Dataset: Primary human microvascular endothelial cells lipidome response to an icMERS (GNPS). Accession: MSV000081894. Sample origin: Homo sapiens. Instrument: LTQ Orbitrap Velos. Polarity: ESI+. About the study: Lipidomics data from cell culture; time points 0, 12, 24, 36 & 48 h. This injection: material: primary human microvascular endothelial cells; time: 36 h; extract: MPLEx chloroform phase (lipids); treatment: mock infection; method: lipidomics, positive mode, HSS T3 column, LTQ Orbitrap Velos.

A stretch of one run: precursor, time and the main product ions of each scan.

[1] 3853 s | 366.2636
{366.2675;48, 324.8647;13, 323.9189;11, 321.2968;21, 318.8977;11, 197.0600;100, 186.9199;13, 176.8579;11, 156.0135;10, 94.0785;12}

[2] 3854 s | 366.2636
{350.3826;4, 349.3564;100, 348.3446;62, 337.3713;6, 331.4056;14, 330.7770;29, 324.3839;6, 322.3058;26, 313.2767;4, 311.3211;6, 310.2296;15, 308.2968;6, 306.3175;20, 303.2581;7, 293.3213;19, 275.2510;5, 267.2499;7, 266.2077;5, 254.2654;4, 253.1901;4, 237.1473;4, 236.1281;5, 235.1895;6, 224.1885;8, 214.1245;5, 212.2031;10, 209.0470;6, 205.1593;5, 195.0047;4, 168.1696;9, 166.1689;6, 152.1971;9, 136.1659;5, 124.1507;6, 97.0881;5}

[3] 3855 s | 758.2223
{503.1077;5, 475.0032;7, 429.0896;20, 415.0374;70, 400.9853;5, 395.3529;8, 367.3215;12, 359.0291;72, 355.0707;54, 344.9771;19, 341.0186;72, 326.9662;11, 313.2742;5, 299.0623;93, 295.1048;4, 285.0100;16, 281.0515;100, 266.9995;5, 239.0954;21, 225.0434;34, 223.0644;4, 221.0849;54, 207.0328;7, 184.0737;22, 167.0558;13, 149.0452;68, 147.0660;14}

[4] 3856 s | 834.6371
{474.3715;50, 394.4054;4, 389.3058;4, 387.2903;19, 376.3945;36, 361.2744;100, 350.3777;3, 269.2269;10, 203.1797;22, 185.1328;5, 184.0738;22, 175.1485;4, 173.1326;3, 171.1173;6, 161.1328;6, 159.1172;4, 157.1016;7, 147.1173;10, 145.1017;5, 143.0859;4, 135.1171;6, 133.1013;14, 131.0859;10, 129.0701;4, 129.0549;13, 123.0805;4, 121.1014;11, 119.0857;20, 117.0700;8, 109.1013;7, 107.0855;10, 105.0699;11, 97.0647;5, 95.0855;15, 93.0698;12, 91.0541;14}

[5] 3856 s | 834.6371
{816.7303;13, 693.6575;3, 474.3898;100, 448.3704;8, 361.2957;15}

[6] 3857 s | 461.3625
{444.2424;4, 443.4050;20, 362.3975;4, 321.2065;34, 307.1647;45, 303.1490;76, 302.3470;10, 289.1225;100, 166.9660;6, 155.1340;72, 149.0081;16, 141.1077;88, 113.1418;9, 99.1027;49, 85.1179;42, 83.1152;7}

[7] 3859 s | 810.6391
{792.7820;21, 669.7263;43, 498.4240;12, 474.4269;29, 472.3974;12, 449.4066;4, 446.4017;5, 420.3403;3, 419.3993;48, 418.4147;5, 392.3287;100, 390.3428;5, 337.4108;4, 294.3609;6}

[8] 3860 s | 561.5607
{543.5516;28, 249.2220;15, 225.1858;12, 221.1905;13, 211.1696;11, 207.2110;11, 207.1750;20, 197.1541;12, 193.1956;15, 193.1591;14, 189.1643;14, 183.1383;42, 179.1798;31, 179.1435;19, 165.1643;34, 165.1277;22, 163.1485;19, 161.1330;12, 155.1069;19, 151.1485;49, 151.1122;13, 149.1328;13, 141.0913;17, 137.1328;100, 137.0963;20, 135.1171;16, 125.1328;17, 123.1170;100, 123.0808;12, 121.1014;17, 113.0598;22, 111.1169;44, 109.1013;99, 107.0855;14, 97.1011;49, 95.0855;74}

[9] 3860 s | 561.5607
{543.5427;100, 525.5405;12, 515.5610;4, 505.5429;7, 491.4341;8, 477.4480;14, 463.4321;11, 459.4465;4, 449.4044;11, 445.5375;4, 435.4081;14, 421.3815;14, 417.4092;5, 407.3735;13, 393.3517;14, 379.3741;12, 375.4048;4, 365.3429;11, 361.3356;4, 351.3381;12, 347.3208;4, 337.3084;11, 333.2914;4, 323.2866;9, 309.2711;9, 295.2622;7, 291.2854;4, 281.2446;6, 267.1873;6, 253.2560;4, 239.2148;5, 221.1571;4, 183.1055;4, 165.1763;5, 151.1710;4, 137.0848;4}

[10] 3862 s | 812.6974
{671.6334;4, 605.5510;6, 421.3592;13, 420.3560;18, 419.3531;8, 393.2980;4, 264.2690;9, 207.9988;19, 185.0773;3, 184.0738;100, 125.0000;3, 120.9659;3, 109.1014;4, 95.0854;6}

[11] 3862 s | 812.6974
{794.7021;100, 777.6309;8, 725.5091;4, 671.6771;65, 650.6671;5, 632.6631;23, 627.5649;12, 607.7426;4, 511.4052;14, 475.4110;4, 474.4074;3, 421.3613;8, 420.4330;9, 419.4114;6, 394.3032;8, 393.3060;19, 392.3132;16, 184.0512;7}

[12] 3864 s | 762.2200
{417.0323;3, 361.0267;8, 360.0291;3, 359.0306;3, 346.9742;4, 343.0169;6, 301.0596;9, 300.0628;5, 299.0623;7, 283.0485;8, 282.0517;5, 281.0518;9, 227.0398;4, 225.0436;6, 223.0813;5, 221.0846;5, 185.0774;11, 184.0737;100, 151.0420;5, 149.0452;15, 125.0002;6}

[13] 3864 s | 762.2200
{745.8610;6, 744.9659;14, 743.8517;15, 621.7435;24, 620.6736;54, 577.6180;33, 507.1534;76, 506.2070;48, 505.2107;65, 504.2211;22, 503.1418;9, 433.1779;21, 432.1518;22, 431.1816;42, 430.2372;16, 429.2470;14, 417.0621;11, 416.0489;6, 359.1029;6, 358.1248;7, 357.0868;11, 344.1556;6, 343.0704;16, 342.0509;7, 302.0823;7, 301.1113;17, 300.0403;10, 299.0835;11, 285.0846;17, 284.1601;20, 283.0573;70, 282.0995;33, 281.0911;37, 221.2038;7, 185.1291;11, 184.0870;100}

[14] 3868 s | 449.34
{433.4670;5, 432.1549;11, 431.3461;84, 420.4734;3, 413.7882;3, 394.3106;4, 393.4850;6, 391.4124;6, 389.1944;6, 351.4340;22, 323.3522;3, 309.2505;45, 308.2569;39, 295.2597;4, 291.1521;94, 290.2762;84, 289.2230;44, 263.3008;16, 262.2800;4, 245.0986;17, 239.2170;4, 211.2147;5, 197.2204;4, 193.1384;10, 191.2040;7, 155.1477;16, 151.1192;12, 150.1389;5, 149.0939;4, 143.1775;24, 142.1352;100, 141.1606;85, 137.1064;4, 97.1330;4, 82.8763;4}

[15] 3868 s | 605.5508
{605.5531;100, 341.3062;1, 293.2838;1, 267.2689;6, 265.2537;15, 264.2693;3, 249.2585;2, 247.2427;8, 239.2371;1, 193.1959;1, 191.1800;2, 179.1799;2, 177.1642;2, 165.1643;4, 163.1487;3, 153.1280;1, 149.1329;8, 139.1124;1, 137.1328;8, 135.1172;13, 125.1328;3, 125.0967;1, 123.1171;13, 121.1014;13, 113.0963;1, 111.1169;12, 111.0805;1, 109.1013;25, 107.0856;4, 99.0805;1, 97.1012;20, 95.0855;32, 93.0699;4}

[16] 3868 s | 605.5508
{588.6136;6, 587.6991;73, 586.7068;33, 575.7573;4, 574.7310;4, 569.6934;10, 561.7168;6, 549.6589;6, 547.6022;4, 546.6347;5, 545.7589;4, 531.6274;14, 519.6713;4, 349.4084;4, 341.3569;31, 323.3750;4, 321.3367;20, 303.3798;3, 293.3215;9, 275.2975;5, 267.3027;29, 265.3076;100, 264.3187;32, 249.2559;9, 247.2512;23, 239.2749;4, 193.2427;4, 191.1901;5, 153.1448;3, 151.1968;8, 149.1263;7, 137.1458;7}

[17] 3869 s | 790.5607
{605.5516;6, 311.2945;4, 283.2635;51, 186.0781;3, 185.0772;11, 184.0736;100}

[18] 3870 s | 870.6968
{852.9426;6, 807.5945;21, 794.8578;4, 790.5015;23, 685.8192;28, 606.6469;3, 523.5502;3, 184.0549;100}

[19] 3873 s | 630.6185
{612.6649;100, 600.6389;18, 282.2980;7, 264.2938;78}

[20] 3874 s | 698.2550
{369.1227;14, 355.0703;10, 313.1143;4, 299.0621;36, 295.1033;34, 281.0514;38, 239.0952;39, 225.0433;69, 221.0848;100, 209.0118;4, 207.0326;15, 167.0556;8, 149.0451;53, 147.0658;9}

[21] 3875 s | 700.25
{371.1198;8, 370.1245;3, 369.1231;6, 357.0677;7, 356.0714;3, 355.0711;6, 313.1134;3, 309.2783;4, 301.0592;18, 300.0638;12, 299.0623;29, 297.1010;14, 296.1052;9, 295.1033;20, 283.0486;17, 282.0520;14, 281.2474;3, 281.0516;29, 241.0921;14, 240.0955;11, 239.0955;40, 227.0397;24, 226.0435;18, 225.0434;77, 223.0813;32, 222.0853;24, 221.0849;100, 209.0277;6, 209.0171;5, 208.0332;3, 207.0329;16, 167.0558;10, 151.0417;10, 150.0444;7, 149.0452;67, 147.0657;11}

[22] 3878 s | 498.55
{480.7321;12, 479.7099;100}

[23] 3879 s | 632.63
{632.6321;6, 614.6174;6, 613.6124;10, 284.2859;4, 283.2832;24, 282.2798;25, 266.2759;20, 265.2724;98, 264.2692;100, 253.2727;11, 252.2694;13, 121.1015;3, 95.0855;5}

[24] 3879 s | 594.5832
{328.3216;12, 323.3316;4, 311.3171;4, 311.2921;4, 310.3112;100, 295.3002;7, 267.2688;9, 239.2376;6}

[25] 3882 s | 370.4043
{370.4047;100, 352.3942;2, 326.3784;2, 300.3264;32, 284.3319;4, 283.3236;6, 282.3159;42}

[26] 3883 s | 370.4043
{352.4549;11, 326.5878;3, 300.4128;67, 284.4131;5, 283.3623;84, 282.3481;100}

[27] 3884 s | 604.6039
{586.5905;100, 574.6149;16, 340.3794;5, 282.2836;8, 264.2817;96, 252.3077;3}

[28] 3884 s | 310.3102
{293.2936;100, 292.2205;74, 287.1734;5, 282.3503;5, 278.2148;76, 275.3034;6, 268.3039;33, 265.2652;22, 264.2333;5, 252.9158;17, 252.2699;8, 247.2568;20, 246.1393;7, 240.2772;10, 236.1901;9, 235.0156;8, 213.8591;8, 211.2054;6, 207.0481;8, 205.2444;5, 203.1362;7, 194.2324;11, 188.9336;7, 184.1691;5, 170.9255;9, 170.1509;5, 167.1272;11, 156.1451;10, 154.9206;14, 153.0537;13, 152.1807;8, 126.9845;6, 121.0303;6, 118.9677;6, 112.9897;7, 110.0857;5}

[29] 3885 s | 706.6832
{689.7690;68, 688.7212;100, 686.9307;5, 674.7997;5, 671.7458;19, 670.9946;10, 662.8857;3, 660.7950;5, 650.5211;10, 648.7093;56, 647.8212;4, 646.6653;5, 643.9487;5, 632.6100;4, 630.7184;49, 619.6855;4, 618.5922;4, 608.5992;4, 601.7520;29, 580.4521;74, 579.4330;16, 565.7175;7, 519.5771;6, 518.4280;4, 463.4885;4, 454.3585;3, 435.4699;4, 411.4434;4, 409.3098;25, 407.4343;22, 396.3029;3, 351.2524;3, 184.0440;71}

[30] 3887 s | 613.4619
{613.4639;20, 557.4005;61, 539.3895;11, 501.3377;76, 500.3299;19, 496.5468;8, 483.3268;3, 445.2746;62, 389.2118;7, 265.2726;31, 264.2691;100}

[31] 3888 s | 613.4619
{557.4095;100, 501.3914;32, 496.5940;5, 445.2638;5, 265.2769;10, 264.2846;49}

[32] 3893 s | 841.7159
{823.8900;34, 794.7952;4, 782.8579;11, 781.7997;6, 717.7221;16, 700.8296;3, 656.6763;57, 655.7362;7, 184.0678;100}

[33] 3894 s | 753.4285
{736.4326;22, 735.7844;10, 379.3793;100, 361.3771;39, 340.0117;22}

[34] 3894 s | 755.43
{738.4507;44, 737.5665;25, 698.8519;6, 381.4644;60, 380.3957;37, 379.3871;100, 342.0775;15, 341.0386;11, 340.0815;17, 291.3456;4}

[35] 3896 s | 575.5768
{557.5684;18, 239.2014;12, 221.1906;15, 207.1744;14, 197.1538;18, 193.1955;13, 193.1591;19, 183.1379;17, 179.1799;24, 179.1434;24, 169.1225;20, 165.1642;30, 165.1277;21, 163.1486;12, 155.1070;40, 151.1484;56, 151.1120;26, 149.1328;18, 141.0912;24, 137.1327;74, 137.0964;37, 135.1171;23, 127.0755;29, 125.1325;14, 125.0962;12, 123.1170;87, 123.0807;30, 121.1013;27, 113.0598;94, 111.1169;29, 111.0805;16, 109.1012;100, 109.0649;13, 107.0855;13, 97.1011;37, 95.0854;68}

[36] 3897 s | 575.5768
{557.6075;100, 539.6315;9, 529.6757;8, 519.5916;12, 505.5875;8, 501.6569;6, 491.5923;12, 477.4903;10, 463.5039;9, 449.4098;13, 435.4406;13, 421.4577;12, 407.4103;16, 393.3765;14, 379.3705;14, 365.3879;16, 351.3665;14, 337.3428;15, 333.3541;5, 323.3293;14, 309.2438;16, 305.2986;5, 295.2976;13, 291.3057;6, 281.2836;14, 267.2105;13, 253.2497;12, 239.2248;10, 225.2068;9, 211.1400;7, 207.1858;7, 197.1866;7, 183.1602;6, 179.2052;6, 151.1646;7, 137.1117;6}

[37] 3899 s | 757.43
{740.5705;55, 739.8243;49, 738.9067;20, 721.7050;4, 713.7953;3, 698.6749;4, 697.8215;10, 683.8723;4, 681.9137;4, 673.6947;4, 641.6966;5, 630.6267;3, 616.6472;12, 615.6533;5, 603.7628;4, 455.3742;3, 382.4653;15, 381.4050;100, 379.4292;35, 344.0993;5, 343.2021;10, 341.9780;26, 305.3380;3, 196.1161;3}

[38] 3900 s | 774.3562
{756.7070;13, 755.8083;29, 715.7428;4, 713.7003;5, 633.6609;100, 632.7378;10, 517.4954;3, 461.4153;7, 460.4204;4, 435.4313;4, 393.3289;5, 392.3500;9, 390.2514;6, 385.1487;5, 184.0502;37}

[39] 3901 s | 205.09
{150.8638;75, 131.9404;100, 109.0889;88, 107.9126;75}

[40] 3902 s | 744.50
{603.5344;37, 237.0439;5, 220.9835;3, 184.0736;100, 111.1164;3, 95.0858;4}
